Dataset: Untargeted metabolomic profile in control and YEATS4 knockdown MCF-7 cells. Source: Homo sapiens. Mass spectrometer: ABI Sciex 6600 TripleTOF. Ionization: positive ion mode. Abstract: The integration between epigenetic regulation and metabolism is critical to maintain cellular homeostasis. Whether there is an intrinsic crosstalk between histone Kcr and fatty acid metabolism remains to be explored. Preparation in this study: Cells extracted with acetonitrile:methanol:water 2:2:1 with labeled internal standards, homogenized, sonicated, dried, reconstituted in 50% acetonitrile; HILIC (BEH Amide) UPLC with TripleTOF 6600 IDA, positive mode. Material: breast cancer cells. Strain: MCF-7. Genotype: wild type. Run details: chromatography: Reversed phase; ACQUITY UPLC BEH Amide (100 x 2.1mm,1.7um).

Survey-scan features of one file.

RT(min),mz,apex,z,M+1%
6.18,687.161,3.1e3,-,-
6.18,1136.267,3.0e3,1,40
6.18,357.226,2.9e3,-,-
6.18,273.094,2.6e3,-,-
6.18,1098.321,1.6e3,-,-
6.20,943.185,8.0e3,1,27
6.20,233.086,5.9e3,-,-
6.20,927.211,4.9e3,-,-
6.20,712.150,4.8e3,1,23
6.20,702.382,3.3e3,2,52
6.20,728.119,2.8e3,1,31
6.20,413.772,2.5e3,2,43
6.20,981.141,2.4e3,-,-
6.20,1158.245,2.3e3,-,-
6.20,826.539,1.9e3,1,52
6.20,702.880,1.9e3,2,58
6.20,404.130,1.4e3,-,-
6.21,965.165,8.1e3,1,31
6.21,949.197,5.5e3,1,32
6.21,401.079,4.2e3,-,-
6.21,734.135,3.9e3,1,18
6.21,971.183,3.3e3,1,37
6.21,384.203,3.3e3,-,-
6.21,166.058,2.2e3,-,-
6.21,203.057,2.0e3,-,-
6.21,987.162,1.9e3,-,-
6.21,750.109,1.8e3,-,-
6.21,1186.245,1.4e3,-,-
6.22,93.047,6.4e3,-,-
6.22,95.063,4.9e3,-,-
6.22,251.133,4.5e3,-,-
6.22,808.180,3.2e3,-,-
6.22,147.618,2.1e3,-,-
6.23,186.014,5.8e3,-,-
6.23,480.133,3.7e3,-,-
6.23,256.102,2.4e3,-,-
6.23,129.662,2.1e3,-,-
6.24,263.097,4.9e3,-,-
6.24,293.096,3.9e3,-,-
6.24,285.081,3.8e3,-,-
6.24,355.056,2.6e3,-,-
6.24,436.167,1.4e3,-,-
6.24,541.198,1.4e3,-,-
6.25,83.063,9.7e3,-,-
6.25,312.127,4.0e3,-,-
6.25,192.031,2.8e3,-,-
6.25,81.047,2.6e3,-,-
6.25,161.097,2.6e3,-,-
6.25,887.497,1.3e3,-,-
6.26,381.095,9.8e3,-,-
6.26,246.190,8.7e3,-,-
6.26,645.828,7.6e3,2,64
6.26,317.195,7.4e3,1,18
6.26,418.257,6.6e3,-,-
6.26,429.175,5.5e3,-,-
6.26,362.099,4.4e3,-,-
6.26,656.819,3.3e3,2,69
6.26,116.074,3.2e3,-,-
6.26,407.193,1.5e3,1,42
6.26,382.137,1.5e3,-,-
6.26,361.699,1.4e3,-,-
6.27,405.159,7.4e3,-,-
6.27,493.111,4.1e3,-,-
6.29,348.060,6.1e3,-,-
6.29,830.448,2.4e3,-,-
6.29,288.078,1.3e3,-,-
6.30,215.057,5.1e3,-,-
6.30,144.016,5.0e3,-,-
6.30,490.196,4.1e3,1,31
6.30,322.082,3.3e3,-,-
6.30,345.099,2.9e3,-,-
6.30,356.088,2.6e3,-,-
6.30,276.128,2.1e3,-,-
6.30,664.146,1.8e3,-,-
6.30,702.427,1.3e3,-,-
6.31,116.037,1.4e4,-,-
6.31,637.183,1.4e4,1,31
6.31,177.038,1.2e4,-,-
6.31,245.068,9.5e3,-,-
6.31,88.041,9.0e3,-,-
6.31,659.167,7.2e3,1,33
6.31,688.140,5.6e3,1,62
6.31,460.255,3.1e3,-,-
6.31,178.514,2.3e3,-,-
6.31,272.080,2.0e3,-,-
6.31,960.259,1.7e3,-,-
6.31,158.087,1.6e3,-,-
6.31,635.169,1.6e3,-,-
6.31,1026.198,1.6e3,1,42
6.31,610.211,1.6e3,-,-
6.31,275.121,1.3e3,-,-
6.31,521.094,1.3e3,-,-
6.31,446.254,1.3e3,-,-
6.31,998.198,1.3e3,-,-
6.32,745.441,1.0e4,1,41
6.32,332.086,8.8e3,-,-
6.32,289.060,8.7e3,-,-
6.32,307.162,7.2e3,-,-
6.32,479.095,4.9e3,1,29
6.32,982.229,2.8e3,1,42
6.32,263.097,2.7e3,-,-
6.32,1004.210,2.1e3,1,44
6.32,270.157,1.8e3,-,-
6.32,537.187,1.7e3,-,-
6.32,1020.184,1.5e3,-,-
6.32,838.202,1.5e3,-,-
6.32,519.099,1.4e3,-,-
6.33,476.180,7.7e3,1,17
6.33,675.132,5.3e3,1,37
6.33,714.398,3.6e3,-,-
6.33,369.229,3.1e3,1,30
6.33,534.161,2.2e3,-,-
6.33,517.267,2.2e3,-,-
6.33,370.030,2.2e3,-,-
6.33,241.137,2.0e3,-,-
6.33,697.112,1.8e3,-,-
6.33,536.188,1.8e3,-,-
6.33,677.139,1.6e3,-,-
6.33,171.997,1.5e3,-,-
6.33,673.372,1.5e3,-,-
6.33,703.133,1.4e3,-,-
6.34,171.082,7.5e3,-,-
6.34,247.104,6.2e3,-,-
6.34,163.065,6.2e3,-,-
6.34,358.136,5.8e3,-,-
6.34,613.182,5.3e3,1,27
6.34,360.162,5.2e3,-,-
6.34,391.233,3.5e3,-,-
6.34,462.198,2.7e3,-,-
6.34,305.136,2.6e3,-,-
6.34,269.085,2.4e3,-,-
6.34,672.217,1.9e3,-,-
6.34,299.182,1.8e3,-,-
6.34,1058.601,1.7e3,2,109
6.34,329.017,1.6e3,-,-
6.34,262.060,1.6e3,-,-
6.34,650.237,1.5e3,-,-
6.34,337.158,1.5e3,-,-
6.34,679.380,1.4e3,-,-
6.35,381.094,1.3e4,-,-
6.35,358.141,1.1e4,1,25
6.35,416.242,8.9e3,-,-
6.35,247.101,4.6e3,-,-
6.35,373.225,3.8e3,-,-
6.35,288.130,3.8e3,-,-
6.35,681.149,3.3e3,1,42
6.35,485.288,2.7e3,-,-
6.35,399.160,2.6e3,-,-
6.35,715.235,2.3e3,-,-
6.35,237.205,2.1e3,-,-
6.35,383.095,2.0e3,-,-
6.35,201.024,1.9e3,-,-
6.35,469.100,1.9e3,-,-
6.35,707.253,1.7e3,-,-
6.35,188.182,1.6e3,-,-
6.35,375.239,1.6e3,-,-
6.35,368.040,1.5e3,-,-
6.35,400.733,1.5e3,-,-
6.36,364.141,2.6e3,-,-
6.36,82.055,1.7e3,-,-
6.36,255.106,1.7e3,-,-
6.36,109.079,1.4e3,-,-
6.37,359.023,3.7e3,-,-
6.37,250.995,3.6e3,-,-
6.37,610.294,3.3e3,-,-
6.37,324.129,2.7e3,-,-
6.37,152.075,1.8e3,-,-
6.37,588.307,1.8e3,1,48
6.37,321.133,1.6e3,-,-
6.37,659.324,1.5e3,-,-
6.37,609.244,1.5e3,-,-
6.37,173.099,1.4e3,-,-
6.37,631.229,1.3e3,-,-
6.38,276.177,1.3e4,-,-
6.38,474.194,6.5e3,-,-
6.38,355.026,6.5e3,-,-
6.38,437.206,3.0e3,-,-
6.38,323.156,1.5e3,-,-
6.39,417.288,1.3e4,1,26
6.39,459.187,5.8e3,1,19
6.39,347.062,3.4e3,-,-
6.39,475.164,3.2e3,-,-
6.39,476.264,2.8e3,-,-
6.39,284.172,2.6e3,-,-
6.39,264.071,1.7e3,-,-
6.39,367.082,1.5e3,-,-
6.39,304.070,1.3e3,-,-
6.40,272.182,7.1e3,1,19
6.40,116.074,5.1e3,-,-
6.40,144.070,4.3e3,-,-
6.40,233.923,3.2e3,-,-
6.40,304.199,2.8e3,-,-
6.40,132.080,2.7e3,-,-
6.40,389.229,2.2e3,-,-
6.40,443.230,1.9e3,-,-
6.40,387.215,1.8e3,-,-
6.40,327.021,1.7e3,-,-
6.40,457.129,1.7e3,-,-
6.41,352.069,3.7e3,1,20
6.41,131.965,2.6e3,-,-
